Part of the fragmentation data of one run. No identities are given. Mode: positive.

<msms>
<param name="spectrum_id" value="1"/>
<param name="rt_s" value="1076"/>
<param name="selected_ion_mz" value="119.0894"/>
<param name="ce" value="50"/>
<x>52.4787 60.0484 81.7089 103.0542</x>
<ab>84 83 94 100</ab>
</msms>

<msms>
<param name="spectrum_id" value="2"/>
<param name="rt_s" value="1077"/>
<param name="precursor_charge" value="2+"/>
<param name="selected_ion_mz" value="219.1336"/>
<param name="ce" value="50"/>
<x>60.0443 62.7442 69.7528 74.0601 86.0965 132.1016 171.9268 173.1296 228.4206 374.3321</x>
<ab>58 23 24 100 49 24 27 25 70 25</ab>
</msms>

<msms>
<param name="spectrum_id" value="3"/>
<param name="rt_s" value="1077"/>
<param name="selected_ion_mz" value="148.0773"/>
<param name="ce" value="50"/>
<x>43.1726 43.2703 44.1680 68.4191 84.0443 85.0838</x>
<ab>53 38 47 43 100 51</ab>
</msms>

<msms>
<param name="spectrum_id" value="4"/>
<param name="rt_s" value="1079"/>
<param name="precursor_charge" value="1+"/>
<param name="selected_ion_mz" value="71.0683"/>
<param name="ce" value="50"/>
<x>48.3719 71.0683</x>
<ab>7 100</ab>
</msms>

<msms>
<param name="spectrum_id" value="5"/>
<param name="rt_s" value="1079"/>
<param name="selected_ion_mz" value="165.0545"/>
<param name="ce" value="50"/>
<x>95.0492 119.0495 120.0809 123.0440</x>
<ab>100 65 72 77</ab>
</msms>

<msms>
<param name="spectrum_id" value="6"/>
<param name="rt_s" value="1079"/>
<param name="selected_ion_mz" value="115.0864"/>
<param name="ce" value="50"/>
<x>42.4492 49.7016 70.0650 75.4632 97.0762 115.0863</x>
<ab>3 3 100 3 5 7</ab>
</msms>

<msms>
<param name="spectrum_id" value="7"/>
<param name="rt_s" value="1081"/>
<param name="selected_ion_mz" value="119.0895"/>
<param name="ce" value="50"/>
<x>52.6212 56.7140 84.7783</x>
<ab>100 94 94</ab>
</msms>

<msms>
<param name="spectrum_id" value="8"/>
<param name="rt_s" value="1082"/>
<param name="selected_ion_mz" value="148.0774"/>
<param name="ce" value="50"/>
<x>41.8273 78.3634 84.0443 85.0846</x>
<ab>42 37 100 40</ab>
</msms>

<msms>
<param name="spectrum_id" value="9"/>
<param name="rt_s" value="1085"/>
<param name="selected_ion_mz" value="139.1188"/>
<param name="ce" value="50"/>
<x>43.0634 58.3260 85.0722</x>
<ab>100 91 93</ab>
</msms>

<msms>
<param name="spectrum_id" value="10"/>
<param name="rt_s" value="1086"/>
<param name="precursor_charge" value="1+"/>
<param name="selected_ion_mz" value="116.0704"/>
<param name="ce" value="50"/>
<x>70.0650 116.0705</x>
<ab>100 19</ab>
</msms>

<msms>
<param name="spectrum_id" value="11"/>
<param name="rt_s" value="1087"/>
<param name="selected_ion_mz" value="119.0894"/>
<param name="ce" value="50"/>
<x>58.1856 58.7835 73.0841 103.0545 119.0905</x>
<ab>30 31 100 49 36</ab>
</msms>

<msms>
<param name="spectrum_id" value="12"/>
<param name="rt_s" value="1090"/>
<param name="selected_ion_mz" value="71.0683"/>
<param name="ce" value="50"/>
<x>41.5453 71.0683</x>
<ab>8 100</ab>
</msms>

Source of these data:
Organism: Escherichia coli
MS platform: Thermo Orbitrap Exploris 240
Dose: 4x MIC
Material: culture supernatant
Strain: clinical isolate
Time: 4 h
Title: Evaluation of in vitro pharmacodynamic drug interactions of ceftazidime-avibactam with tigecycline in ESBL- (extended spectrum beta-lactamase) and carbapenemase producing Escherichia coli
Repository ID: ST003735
